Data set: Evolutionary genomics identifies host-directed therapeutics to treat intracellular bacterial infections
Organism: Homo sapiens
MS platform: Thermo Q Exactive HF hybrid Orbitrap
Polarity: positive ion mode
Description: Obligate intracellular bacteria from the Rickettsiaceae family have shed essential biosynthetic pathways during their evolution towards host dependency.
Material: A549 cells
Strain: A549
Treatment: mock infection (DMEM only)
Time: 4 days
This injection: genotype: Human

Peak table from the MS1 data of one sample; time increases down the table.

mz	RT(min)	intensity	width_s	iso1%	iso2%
640.0449	10.33	6.5e5	4	19	-
594.9931	10.33	3.3e5	12	-	-
587.6184	10.34	4.1e5	2	93	-
566.9982	10.34	2.6e5	15	-	-
823.2602	10.34	2.4e5	4	226	-
823.4280	10.35	3.2e5	9	170	-
214.1480	10.35	3.0e5	13	-	-
214.1087	10.37	2.4e5	7	-	-
214.0336	10.39	2.8e5	5	-	-
95.0492	10.40	1.4e6	11	-	-
709.9349	10.40	2.8e5	6	-	-
362.9852	10.40	2.3e5	4	-	-
358.0298	10.41	1.2e6	4	7	-
710.0778	10.41	3.9e5	4	-	-
828.0894	10.42	5.7e5	7	90	-
827.9219	10.42	4.9e5	7	126	-
709.7909	10.42	2.4e5	3	-	-
100.0757	10.43	2.0e6	6	-	-
84.9597	10.43	1.3e6	2	-	-
143.9968	10.44	1.2e6	13	-	-
168.0161	10.44	3.5e5	13	-	-
99.5312	10.44	2.3e5	7	-	-
214.0800	10.45	9.5e5	30	-	-
61.0398	10.46	1.1e6	17	-	-
218.9841	10.46	4.0e5	13	-	-
185.0233	10.47	4.7e5	12	-	-
508.0030	10.47	2.6e5	19	-	-
623.9465	10.48	5.9e5	36	-	-
214.0352	10.51	2.3e5	3	-	-
214.0307	10.53	3.1e5	11	-	-
214.1051	10.54	4.4e5	24	-	-
214.0703	10.54	3.0e5	9	-	-
100.0758	10.55	1.8e6	3	-	-
600.9194	10.56	3.5e5	15	-	-
214.1085	10.58	2.7e5	3	-	-
214.0799	10.58	9.1e5	3	-	-
815.4207	10.60	2.4e5	3	-	-
93.0738	10.61	1.0e6	24	-	-
606.9199	10.61	8.1e5	27	18	-
100.0757	10.62	2.1e6	5	-	-
88.0757	10.65	9.4e5	5	-	-
106.0863	10.69	1.1e6	10	6	-
114.0914	10.69	9.7e5	82	-	-
74.0601	10.69	7.0e5	62	-	-
125.9863	10.70	2.6e6	3	-	-
110.0088	10.70	2.4e5	15	-	-
214.1487	10.70	3.0e5	10	-	-
214.1015	10.72	9.9e5	32	-	-
537.6612	10.72	7.0e5	3	43	-
214.0668	10.72	2.7e5	5	-	-
88.0757	10.73	1.0e6	4	-	-
214.0990	10.73	1.0e6	4	-	-
106.0863	10.74	1.2e6	2	-	-
118.0865	10.76	1.6e6	2	-	-
88.0757	10.77	1.0e6	2	-	-
599.1655	10.77	9.9e5	3	43	-
118.0863	10.79	1.9e6	10	-	-
106.0863	10.79	1.3e6	3	-	-
74.0965	10.79	1.0e6	32	-	-
88.0757	10.80	1.1e6	2	-	-
88.0757	10.83	1.1e6	3	-	-
114.0914	10.83	1.0e6	8	-	-
214.1004	10.84	9.8e5	9	-	-
61.0398	10.86	1.3e6	23	-	-
841.8675	10.86	2.6e5	3	-	-
61.0398	10.88	1.2e6	2	-	-
106.0863	10.90	1.3e6	7	-	-
74.0965	10.90	9.7e5	3	-	-
841.6179	10.92	2.6e5	5	-	-
95.0492	10.93	1.9e6	16	-	-
114.0914	10.94	9.9e5	7	-	-
74.0965	10.94	9.5e5	7	-	-
841.9517	10.94	2.8e5	2	-	-
214.1441	10.97	2.7e5	5	-	-
841.7844	10.97	2.8e5	4	-	-
118.0863	10.98	2.0e6	5	-	-
88.0757	10.98	1.2e6	7	-	-
114.0914	10.99	1.0e6	6	-	-
129.1386	10.99	5.7e5	9	-	-
214.1120	10.99	2.5e5	15	-	-
106.0863	11.00	1.3e6	9	-	-
214.0336	11.00	3.5e5	15	-	-
88.0757	11.04	1.3e6	4	-	-
102.0550	11.04	5.0e5	42	-	-
841.8677	11.04	3.1e5	4	-	-
88.0757	11.08	1.4e6	3	-	-
95.0492	11.09	2.1e6	12	-	-
106.0863	11.09	1.4e6	3	-	-
134.0812	11.09	3.2e5	61	-	-
74.0965	11.10	9.9e5	6	-	-
114.0914	11.10	9.6e5	3	-	-
61.0398	11.11	1.4e6	14	-	-
88.0757	11.11	1.5e6	1	-	-
106.0863	11.11	1.4e6	2	-	-
93.0738	11.11	1.0e6	30	-	-
841.7002	11.12	3.0e5	5	-	-
214.0302	11.13	3.5e5	5	-	-
106.0863	11.18	1.5e6	3	-	-
114.0914	11.18	1.0e6	5	-	-
116.0706	11.18	7.4e5	35	-	-
100.0757	11.19	2.5e6	15	-	-
118.0863	11.19	2.2e6	9	-	-
61.0398	11.19	1.4e6	10	-	-
74.0965	11.19	1.0e6	6	-	-
88.0757	11.20	1.6e6	7	-	-
214.0799	11.20	1.0e6	19	-	-
95.0492	11.23	2.2e6	8	-	-
214.0332	11.24	4.1e5	6	-	-
142.0038	11.25	2.5e5	11	-	-
84.0808	11.26	2.3e5	37	-	-
114.0914	11.27	9.8e5	4	10	-
841.7832	11.27	2.5e5	3	-	-
106.0863	11.27	1.6e6	9	-	-
95.0492	11.36	2.4e6	4	-	-
114.0914	11.38	1.0e6	10	-	-
135.1016	11.38	8.1e5	82	9	-
74.0965	11.38	1.1e6	19	-	-
88.0757	11.39	1.8e6	10	-	-
74.0601	11.40	9.2e5	42	-	-
142.0038	11.44	2.7e5	2	-	-
841.8673	11.45	2.6e5	4	-	-
214.1006	11.48	1.3e6	40	-	-
214.1442	11.49	3.4e5	8	-	-
142.0038	11.49	2.5e5	5	-	-
118.0865	11.49	2.0e6	3	-	-
214.0299	11.50	3.6e5	5	-	-
147.1685	11.50	3.2e5	20	-	-
214.0800	11.55	1.2e6	12	-	-
95.0492	11.57	2.8e6	13	-	-
114.0914	11.57	1.0e6	9	-	-
93.0738	11.59	9.6e5	20	-	-
842.0350	11.60	2.6e5	3	-	-
74.0601	11.62	1.1e6	14	-	-
214.0330	11.64	3.9e5	13	-	-
100.0757	11.65	2.4e6	11	-	-
88.0757	11.65	2.2e6	29	-	-
118.0863	11.65	2.2e6	10	-	-
106.0863	11.65	1.9e6	27	-	-
61.0398	11.65	1.8e6	27	-	-
114.0914	11.65	1.1e6	11	-	-
95.0492	11.66	2.6e6	6	-	-
74.0965	11.69	1.1e6	21	-	-
135.1016	11.69	8.9e5	31	9	-
74.0601	11.70	1.0e6	21	-	-
214.1086	11.70	3.3e5	13	-	-
843.1197	11.71	2.6e5	3	-	-
841.9515	11.73	5.1e5	4	-	-
841.7020	11.74	4.8e5	3	-	-
214.0347	11.75	2.9e5	3	-	-
841.8681	11.76	7.7e5	9	-	-
841.6189	11.78	5.0e5	2	78	-
118.0862	11.80	1.7e6	2	-	-
841.5315	11.80	2.9e5	4	40	-
118.0863	11.89	1.9e6	5	-	-
61.0398	11.89	1.7e6	5	-	-
114.0914	11.89	1.1e6	15	-	-
842.2006	11.89	3.6e5	3	-	-
841.7013	11.90	5.2e5	4	113	-
88.0757	11.96	1.7e6	8	-	-
100.0757	11.97	2.5e6	4	-	-
214.0303	11.97	3.7e5	8	-	-
